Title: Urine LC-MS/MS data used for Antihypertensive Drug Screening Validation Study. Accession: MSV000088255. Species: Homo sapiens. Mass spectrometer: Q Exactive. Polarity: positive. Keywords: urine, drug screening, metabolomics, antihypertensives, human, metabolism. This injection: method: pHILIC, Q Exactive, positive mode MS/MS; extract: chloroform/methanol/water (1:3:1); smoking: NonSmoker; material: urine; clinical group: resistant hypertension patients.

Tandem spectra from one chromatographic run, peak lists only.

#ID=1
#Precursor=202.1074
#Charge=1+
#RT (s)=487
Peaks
53.039[3] 81.070[4] 82.065[3]
102.092[7] 112.148[4] 122.060[8]
124.076[8] 184.097[19] 202.107[100]

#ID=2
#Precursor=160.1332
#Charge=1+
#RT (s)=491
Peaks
55.055[1] 58.066[32] 59.049[6]
59.073[13] 60.081[38] 100.075[12]
160.133[100]

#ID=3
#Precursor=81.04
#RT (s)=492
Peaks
53.998[33] 54.034[100]

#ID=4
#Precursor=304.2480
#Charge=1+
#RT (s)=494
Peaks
53.003[5] 55.055[11] 69.070[76]
83.086[4] 111.117[100] 199.168[11]

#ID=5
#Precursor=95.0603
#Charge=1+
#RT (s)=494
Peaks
53.998[100] 54.034[77] 68.050[16]
95.060[79]

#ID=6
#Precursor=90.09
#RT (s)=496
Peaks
70.065[11] 72.081[100] 90.091[49]

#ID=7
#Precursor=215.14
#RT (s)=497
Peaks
70.065[21] 72.081[100] 215.140[19]

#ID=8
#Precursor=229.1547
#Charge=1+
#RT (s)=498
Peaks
58.065[8] 60.081[6] 68.050[3]
70.065[64] 96.081[7] 142.086[28]
165.022[2] 229.156[100]

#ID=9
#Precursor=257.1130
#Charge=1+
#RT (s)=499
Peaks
53.039[10] 54.034[2] 55.018[2]
69.033[3] 72.081[2] 80.049[22]
81.057[3] 82.065[16] 96.044[3]
108.044[65] 109.053[5] 111.055[2]
121.028[2] 125.071[33] 126.078[3]
149.023[7] 212.096[23] 240.087[25]
257.113[100]

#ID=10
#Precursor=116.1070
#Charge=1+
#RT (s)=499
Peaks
70.065[9] 84.081[19] 98.096[91]
99.104[62] 116.107[100]

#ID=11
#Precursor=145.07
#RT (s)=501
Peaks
62.929[83] 103.955[6] 121.967[100]

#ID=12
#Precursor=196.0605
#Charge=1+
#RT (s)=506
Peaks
65.039[31] 98.984[7] 111.044[10]
121.028[100] 151.062[5] 169.133[3]

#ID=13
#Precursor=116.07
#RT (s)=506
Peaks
70.065[7] 84.081[22] 98.097[100]
99.104[75]

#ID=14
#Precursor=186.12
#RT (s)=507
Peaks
62.929[100] 82.065[4] 99.063[4]
103.955[7] 121.967[96] 125.108[4]
140.118[12] 144.983[33] 145.069[5]

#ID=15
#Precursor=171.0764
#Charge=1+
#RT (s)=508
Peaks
68.050[5] 81.045[4] 95.060[34]
96.068[78] 97.076[15] 125.070[44]
125.108[12] 171.077[100]

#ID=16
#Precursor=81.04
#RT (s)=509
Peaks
53.998[28] 54.034[100]

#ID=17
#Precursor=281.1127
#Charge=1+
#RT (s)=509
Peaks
53.039[3] 56.050[9] 79.054[5]
83.061[8] 84.044[94] 107.049[69]
129.066[15] 130.050[100] 147.077[9]
152.071[12] 162.021[16] 240.024[9]

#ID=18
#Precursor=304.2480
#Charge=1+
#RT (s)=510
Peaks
53.003[4] 55.055[12] 69.070[73]
111.117[100] 199.171[14]

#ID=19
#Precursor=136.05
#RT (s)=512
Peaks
53.893[4] 91.054[13] 95.060[100]
119.035[10]

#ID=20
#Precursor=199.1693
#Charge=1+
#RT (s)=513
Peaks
53.003[12] 55.055[16] 69.070[100]
111.117[74] 156.065[19] 171.088[19]

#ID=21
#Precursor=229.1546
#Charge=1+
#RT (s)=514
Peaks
58.066[8] 60.081[7] 68.050[2]
70.065[60] 96.081[7] 114.055[4]
114.091[2] 124.076[2] 142.086[28]
229.156[100]

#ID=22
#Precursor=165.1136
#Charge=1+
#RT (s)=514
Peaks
55.055[5] 66.034[39] 83.061[18]
87.044[5] 89.059[3] 100.024[4]
101.025[3] 103.040[15] 107.060[100]
118.035[3] 119.037[4] 124.086[71]
137.108[4] 140.125[3] 148.086[60]
165.113[41]

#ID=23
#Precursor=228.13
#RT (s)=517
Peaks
86.071[5] 114.067[100] 115.062[16]
115.069[88]

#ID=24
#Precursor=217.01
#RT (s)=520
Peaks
62.929[42] 122.962[12] 123.982[7]
125.024[8] 130.066[28] 176.070[5]
193.998[100] 217.013[20]

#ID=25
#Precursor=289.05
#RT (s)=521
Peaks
62.929[45] 113.060[3] 122.961[19]
123.982[10] 193.998[100] 217.017[10]
289.047[50]

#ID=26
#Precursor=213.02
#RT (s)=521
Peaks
53.002[4] 58.065[10] 59.069[8]
62.990[8] 68.026[14] 73.084[4]
103.021[3] 131.016[100] 139.086[3]
149.026[53] 172.079[4]

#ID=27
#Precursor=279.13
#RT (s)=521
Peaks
57.070[4] 114.067[12] 121.028[3]
124.051[9] 142.061[3] 149.023[26]
149.045[4] 166.073[100] 167.056[23]

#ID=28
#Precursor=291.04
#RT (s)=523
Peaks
64.927[38] 72.081[9] 98.060[4]
112.051[4] 124.960[18] 125.980[4]
131.129[4] 153.976[3] 157.109[4]
177.986[3] 195.996[100] 219.013[15]
278.059[5] 291.043[55]

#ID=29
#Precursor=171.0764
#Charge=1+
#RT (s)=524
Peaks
68.050[5] 81.045[5] 95.060[37]
96.068[87] 97.076[16] 125.071[48]
125.108[20] 171.077[100]

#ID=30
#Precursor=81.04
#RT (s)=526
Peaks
53.998[49] 54.034[100]

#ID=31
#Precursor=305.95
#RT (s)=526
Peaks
56.965[6] 62.929[51] 111.117[3]
112.051[7] 113.060[4] 122.961[10]
123.982[8] 187.882[40] 188.034[3]
193.998[93] 217.014[9] 282.933[100]

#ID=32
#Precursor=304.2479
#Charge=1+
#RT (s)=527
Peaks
53.003[7] 55.055[12] 69.070[78]
111.117[100] 199.168[14]

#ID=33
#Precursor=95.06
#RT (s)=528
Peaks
53.998[100] 54.034[67] 68.050[9]
95.060[47]

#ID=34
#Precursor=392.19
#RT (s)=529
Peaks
86.071[3] 114.067[100] 124.050[5]
149.023[4] 166.073[76] 167.056[19]

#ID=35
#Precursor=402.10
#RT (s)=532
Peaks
62.929[41] 112.051[5] 114.067[5]
122.962[16] 123.982[8] 175.988[7]
193.998[87] 217.013[10] 289.047[100]

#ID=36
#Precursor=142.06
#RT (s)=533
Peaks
54.034[4] 68.050[4] 69.053[7]
95.061[24] 96.063[100] 97.066[12]
97.072[76] 98.079[6] 124.059[12]

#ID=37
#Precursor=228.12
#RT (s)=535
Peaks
86.071[4] 114.067[100] 115.062[15]
115.069[82]

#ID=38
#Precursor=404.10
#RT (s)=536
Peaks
62.929[4] 64.927[46] 124.959[18]
125.980[6] 195.997[81] 219.013[12]
291.043[100]

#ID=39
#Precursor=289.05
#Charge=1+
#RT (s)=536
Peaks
62.929[25] 112.051[3] 114.066[100]
115.069[5] 122.962[10] 123.982[6]
193.998[56] 217.014[6] 227.123[4]
229.153[6] 289.048[34]

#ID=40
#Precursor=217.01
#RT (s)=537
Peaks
62.929[40] 112.051[4] 122.962[12]
123.982[8] 151.977[3] 175.987[3]
193.998[100] 217.014[14]
